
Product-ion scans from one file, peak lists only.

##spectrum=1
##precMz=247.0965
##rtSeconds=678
M/Z	Intensity
189.0546	100
149.0231	3
53.0024	6
$$$$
